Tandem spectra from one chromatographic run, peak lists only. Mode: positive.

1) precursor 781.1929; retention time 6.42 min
781.1847=147
722.4869=67
721.4785=156
597.4862=159
575.5020=64
185.0760=64
184.0728=1000
146.9791=99

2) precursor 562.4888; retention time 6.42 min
560.5232=431
560.4746=175
559.5172=1000
559.4620=236
546.4966=109
543.4666=212
541.4717=88
529.4969=109
528.4722=99
527.4269=68
465.4012=88
460.3682=64
448.3943=74
445.4124=68
310.8416=66
310.3197=107
307.2646=129
293.2396=66
180.0721=74
151.1379=72
121.0896=66
119.0853=72

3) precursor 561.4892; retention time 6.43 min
561.4903=1000
559.5222=467
559.3948=50
544.5010=53
544.4761=53
543.4849=73
541.4620=49
529.4922=87
525.4709=97
515.4086=48
449.3683=108
398.2723=50
328.3238=50
321.2896=45
321.2572=52
299.3121=58
282.2714=60
239.0972=56
204.1839=58
196.2113=46
182.0768=44
163.1497=48

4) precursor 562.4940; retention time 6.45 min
562.4873=640
560.5273=845
560.4826=244
560.3099=158
559.5139=1000
559.4232=152
541.4678=205
515.4745=152
513.4227=125
427.3611=129
417.4030=125
403.3755=142
322.2747=125
299.3142=195
284.8119=205
240.9062=125
179.1759=145
139.1428=132
138.1367=152
119.0820=158
101.0695=142
97.0985=139

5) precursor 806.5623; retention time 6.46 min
806.5695=484
804.5549=101
747.4924=115
745.4616=67
623.5026=111
602.5196=61
601.5184=121
264.2629=40
185.0751=97
184.0718=1000
146.9812=74

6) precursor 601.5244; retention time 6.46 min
601.5306=1000
599.4617=247
598.4726=138
587.5279=67
572.0777=89
561.3600=65
487.3796=73
460.3462=107
459.3442=165
373.2131=118
329.1651=85
325.3313=71
321.2473=218
317.1933=94
301.2032=91
300.2854=71
262.8596=67
260.2473=73
235.1021=73
190.9022=89
139.0730=62
97.1020=78

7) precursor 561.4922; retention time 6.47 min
561.4918=862
559.5220=1000
559.3878=158
534.1305=55
527.5250=55
519.9662=72
497.4100=64
495.9740=57
480.1312=57
450.3810=69
400.8070=67
327.3237=57
310.3146=57
307.2680=55
291.2309=72
249.2599=92
226.9453=113
225.8890=84
207.2096=66
201.1162=66
165.1597=69
123.1245=74

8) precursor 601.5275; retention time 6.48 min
601.5226=1000
599.4619=316
599.3918=109
560.2650=167
545.4479=116
489.3388=109
473.3556=102
460.4190=109
460.3435=139
459.3442=418
429.7513=105
345.2394=167
322.2357=119
321.2419=572
319.2233=102
318.2035=102
313.3308=136
249.1435=119
175.0576=119
151.9879=116
140.1525=119
124.0907=129

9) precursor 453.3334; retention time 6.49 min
453.3311=621
451.3770=80
451.2806=92
451.2416=64
450.3753=83
381.7925=76
381.3411=78
339.2103=57
339.1718=60
318.9339=59
281.1111=57
268.2080=57
263.0782=55
257.1100=64
256.0021=60
254.9041=51
237.1069=119
187.0368=1000
184.8892=55
175.0247=67
162.9037=55
123.0382=80

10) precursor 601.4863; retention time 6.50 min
601.4842=1000
599.4686=852
530.4891=177
516.2123=202
503.4429=187
478.3230=168
461.3487=301
459.3439=931
437.1876=172
322.2451=222
321.2390=764
320.2274=182
319.0737=192
303.2188=177
281.2472=182
264.2703=168
264.2389=325
262.9269=187
245.9298=187
205.0557=177
190.9101=217
162.9783=192

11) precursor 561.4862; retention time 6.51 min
561.4877=1000
559.5174=651
558.4304=46
553.4875=64
544.5004=82
526.4575=87
523.4375=46
523.3845=47
413.3488=63
410.0926=52
405.3694=103
391.3779=46
368.3065=47
349.3008=46
321.2740=80
289.2821=57
269.2417=47
237.1852=52
235.2435=63
223.1646=47
151.1478=56
80.9455=49

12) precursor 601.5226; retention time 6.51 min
601.5267=1000
599.4710=80
598.4529=128
460.3525=81
459.3747=96
459.3365=174
379.9550=63
352.7904=69
352.2829=61
347.2263=61
321.2386=282
320.2307=98
319.2279=69
317.7775=58
304.2367=63
303.2269=65
298.1298=74
267.1184=80
264.1448=90
253.2694=60
228.8996=63
190.8978=72

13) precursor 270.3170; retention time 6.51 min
270.3172=1000
240.9116=87
186.2168=75
123.0826=78
85.1023=85

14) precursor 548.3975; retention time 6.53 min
546.4421=475
545.4162=675
504.6843=713
455.3488=400
380.9269=438
311.0085=413
281.3066=550
270.2925=500
266.2206=488
241.1877=450
225.1515=488
199.1127=425
197.1306=438
190.9027=1000
183.1185=512
169.0984=387
156.9979=475
156.0900=488
151.0760=500
125.0939=475
124.1252=413
115.9682=488

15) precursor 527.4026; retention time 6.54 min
527.4012=1000
525.5436=81
525.4310=155
524.6075=165
524.5374=101
483.0334=141
471.3265=84
442.3886=81
414.7673=71
389.2720=74
356.8509=158
293.9237=104
219.0582=98
217.1917=98
216.9203=104
208.9144=104
207.1364=67
195.1034=141
190.9023=404
188.9030=121
82.0710=94
80.9416=111

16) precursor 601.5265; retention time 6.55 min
601.5216=1000
599.4617=163
598.5565=76
581.4564=58
539.9697=56
516.4139=58
459.3461=99
440.3580=76
403.7320=81
333.1743=81
329.1456=64
322.2472=70
321.2371=159
320.2355=101
319.2270=157
303.2292=143
301.2180=56
300.2620=86
299.2627=107
284.8232=81
163.1482=58
129.0949=70

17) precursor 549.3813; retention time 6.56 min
547.4432=1000
547.3765=360
547.2458=360
546.4485=326
517.4774=663
510.1497=371
489.4589=416
449.4763=449
435.2693=528
379.0112=348
312.1219=382
308.1633=371
301.1987=337
295.2116=303
269.2195=573
203.1523=461
179.0657=371
175.9587=326
157.0775=348
155.0801=371
137.1316=303
131.0831=708

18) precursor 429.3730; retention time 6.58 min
429.3742=1000
411.3606=26
401.3444=19
345.2809=19
303.2338=23
219.1375=51
205.1219=58
191.1077=36
177.0921=29
175.1092=21
166.0932=49
165.0905=455
163.1118=78
149.0968=20

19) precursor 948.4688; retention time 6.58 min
946.4760=70
830.5671=46
819.5746=56
785.8039=52
783.5560=75
782.5577=183
781.5624=212
780.6537=47
780.5497=1000
721.4850=126
719.9777=64
705.3683=47
663.4482=91
641.8273=46
597.4929=67
537.2573=46
486.8254=52
337.2299=52
264.0953=44
246.0941=47
216.9299=46
146.9813=64

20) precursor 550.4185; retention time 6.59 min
550.4194=1000
507.3394=126
485.3585=117
392.3094=129
332.2612=172
272.1606=123
266.2045=157
235.1646=135
220.1199=117
214.1694=212
201.1685=169
197.1311=148
196.1248=126
195.1317=114
185.1294=231
175.1506=182
171.1152=160
157.1026=151
133.1017=280
121.1063=191
119.0859=117
111.0781=132

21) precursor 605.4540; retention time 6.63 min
605.4515=1000
603.4951=160
603.4318=310
602.5208=310
564.0139=158
526.6326=140
508.0294=92
482.2154=89
452.3614=103
439.0894=92
399.3204=92
369.2037=92
334.2142=89
324.2035=92
323.3054=92
322.2379=115
281.1444=95
269.2206=89
248.9912=106
231.0995=92
194.1217=109
107.9673=95

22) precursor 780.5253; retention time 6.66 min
722.4861=106
721.4760=194
598.4894=89
597.4842=331
576.5006=68
575.5045=114
184.0729=1000
146.9816=110

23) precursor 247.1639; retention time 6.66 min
247.1660=194
235.8913=58
165.1121=108
163.9606=40
125.0904=84
124.0859=1000
80.9481=96

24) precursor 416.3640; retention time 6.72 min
416.3692=1000
372.9569=49
313.0692=68
300.0783=68
272.8936=37
266.8635=34
249.8985=28
248.8562=34
218.9170=59
211.0970=76
205.1220=32
201.0031=51
193.1052=45
192.1012=48
191.1074=80
191.0815=37
190.8985=49
177.0887=49
151.0754=385
150.0664=76
148.9586=65
80.9461=196

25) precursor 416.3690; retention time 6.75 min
416.3633=1000
372.1753=79
345.1869=48
333.1443=55
284.8153=64
263.8889=44
191.8993=37
191.1123=171
152.0763=61
151.0746=178
150.0692=61
107.9662=70
100.1189=92
80.9456=156

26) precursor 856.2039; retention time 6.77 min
856.2047=1000
796.5436=114
782.9042=117
740.4520=103
690.9867=106
583.9847=117
581.9152=114
502.3339=125
404.9931=95
371.1062=141
360.0323=100
356.0690=141
355.0647=146
350.0225=100
341.0145=98
277.9813=92
263.1330=98
228.0790=106
225.0388=95
215.1447=98
190.8955=149
167.0600=119

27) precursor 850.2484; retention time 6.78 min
848.5188=158
816.2296=168
781.5645=178
780.5551=622
721.4827=168
504.3418=163
504.1105=160
445.1202=178
431.0888=175
429.0814=231
415.0499=178
372.1070=193
371.1013=1000
356.0743=173
355.0679=792
300.0695=160
299.0605=657
285.0120=271
281.0528=263
224.0633=168
223.0637=198
207.0341=163

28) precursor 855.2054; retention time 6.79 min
855.2052=1000
852.2261=77
695.6792=39
674.4970=42
448.1258=43
447.1144=67
446.1236=60
431.0844=48
429.0886=82
374.0865=59
373.1055=67
372.0999=73
371.0965=78
360.0236=57
357.0659=114
356.0727=70
355.0694=152
299.0671=78
286.0127=51
285.0118=68
281.0513=51
223.0604=63

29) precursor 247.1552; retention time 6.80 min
235.8938=45
206.1367=114
148.0835=123
124.0863=1000

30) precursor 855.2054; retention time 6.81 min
855.2001=1000
798.5099=72
788.5626=89
687.4150=68
521.1190=78
504.1168=99
447.1172=162
446.1255=175
430.0956=189
374.0949=124
373.1387=72
373.0962=124
372.1000=170
371.0974=97
357.0706=75
355.0692=247
313.1071=70
285.0196=97
190.9011=187
188.9116=68
123.0769=80
91.0590=72

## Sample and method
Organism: Homo sapiens
Mass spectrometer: maXis
Project: DrugMetabolism
Tags: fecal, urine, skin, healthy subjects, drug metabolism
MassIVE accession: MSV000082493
